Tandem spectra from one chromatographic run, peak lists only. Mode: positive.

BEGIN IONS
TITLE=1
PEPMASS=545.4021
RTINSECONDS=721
123.0410 5
137.0559 2
175.0351 1
179.1025 1
181.0858 3
209.0779 2
211.0902 1
221.1155 1
237.1082 1
239.1262 1
251.0872 1
295.1549 1
309.1259 1
353.1549 1
543.2939 1
543.3896 3
543.4392 2
545.4032 100
END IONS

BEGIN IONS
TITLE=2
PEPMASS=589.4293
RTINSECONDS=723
123.0416 3
137.0581 3
181.0835 4
193.0865 1
195.1039 2
197.0807 3
209.0800 2
211.0936 3
221.1129 2
255.1223 2
277.1394 3
283.1122 2
293.1699 2
295.1472 3
351.1770 2
587.4136 2
587.4554 2
589.4281 100
END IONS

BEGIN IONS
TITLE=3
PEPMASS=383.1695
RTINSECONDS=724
121.0635 37
123.0415 100
137.0563 33
165.0538 32
179.1036 33
183.0634 40
193.0860 75
197.0757 36
209.0810 88
235.1281 50
237.1109 66
239.0882 37
251.1247 38
253.1075 74
255.1237 70
267.1225 32
381.1900 75
383.1711 53
END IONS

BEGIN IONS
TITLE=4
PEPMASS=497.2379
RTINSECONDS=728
123.0415 65
177.0881 51
179.0720 33
179.1019 42
181.0829 54
183.0649 41
193.0850 52
195.1001 73
197.0784 41
207.0986 37
209.0793 100
221.1152 33
235.1335 48
255.1197 37
267.1240 46
281.1375 49
293.1741 34
495.2640 50
END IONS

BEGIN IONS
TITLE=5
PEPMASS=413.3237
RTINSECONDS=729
123.0413 8
137.0587 2
138.0624 2
163.0719 2
179.1034 3
183.0623 3
197.0795 2
205.0921 2
209.0797 6
217.1041 3
223.0948 5
237.1114 2
265.1074 2
267.1162 2
411.2073 3
413.3236 100
END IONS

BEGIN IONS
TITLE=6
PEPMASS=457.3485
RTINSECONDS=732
121.0608 4
123.0410 8
137.0566 5
165.0492 3
179.0662 4
181.0823 3
195.0959 3
197.0780 2
209.0778 2
211.0945 3
223.0942 2
237.1133 2
251.0871 2
255.1182 2
261.1287 2
295.1520 2
455.3273 2
457.3486 100
END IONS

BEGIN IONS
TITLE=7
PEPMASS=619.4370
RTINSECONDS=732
132.9876 1
137.0562 1
163.0730 1
197.0797 2
209.0761 2
221.1142 1
223.0612 1
251.1225 1
253.1042 2
325.1597 1
329.1564 3
393.9712 2
540.0019 1
558.0223 1
559.4359 1
617.3281 2
617.4174 4
619.4368 100
END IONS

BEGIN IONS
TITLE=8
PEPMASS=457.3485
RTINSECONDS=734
121.0619 2
123.0408 4
137.0565 5
177.0885 2
181.0791 3
195.0982 3
197.0802 5
209.0809 3
223.0870 2
235.1304 3
237.1071 3
253.1051 2
295.1528 2
309.1322 2
313.1720 2
325.1620 3
455.2523 2
457.3488 100
END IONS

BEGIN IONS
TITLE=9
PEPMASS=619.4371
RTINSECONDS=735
123.0392 4
137.0566 1
181.0851 1
195.0958 2
197.0777 2
209.0772 1
221.1164 2
237.1086 1
255.1217 2
279.1560 2
291.1606 1
305.2184 1
321.1320 2
329.1587 2
540.0057 3
617.3312 2
617.4241 2
619.4370 100
END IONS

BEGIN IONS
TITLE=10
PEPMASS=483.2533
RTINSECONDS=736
123.0414 100
137.0561 30
178.0980 15
181.0816 33
195.1008 37
197.0716 18
205.0825 16
221.1120 19
223.0921 17
235.1288 18
237.1092 52
253.1079 15
253.1429 24
293.1388 19
295.1473 16
311.1795 15
481.2556 52
483.2523 24
END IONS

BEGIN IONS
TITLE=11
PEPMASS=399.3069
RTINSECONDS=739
115.0747 5
123.0396 7
193.0796 5
237.1062 5
243.9397 5
399.3089 100
END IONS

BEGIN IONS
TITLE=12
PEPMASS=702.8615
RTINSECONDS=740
90.9766 8
158.9640 26
226.9516 100
227.9557 3
228.9568 2
294.9399 5
362.9260 14
430.9143 8
END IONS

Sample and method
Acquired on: maXis
Study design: Crude synthetic mixtures of N-acyl amides, made with fatty acids of different chain lengths and unsaturation, were analysed by LC-MS/MS. The spectra serve as reference standards for reverse metabolomics searches of public datasets. There is no biological comparison.
Sample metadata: run type: standard; method: LC-MS/MS positive mode, maXis Q-ToF; material: synthetic N-acyl amide mixture from C19:1 fatty acid
Project: Synthetic mixtures of acyl amides
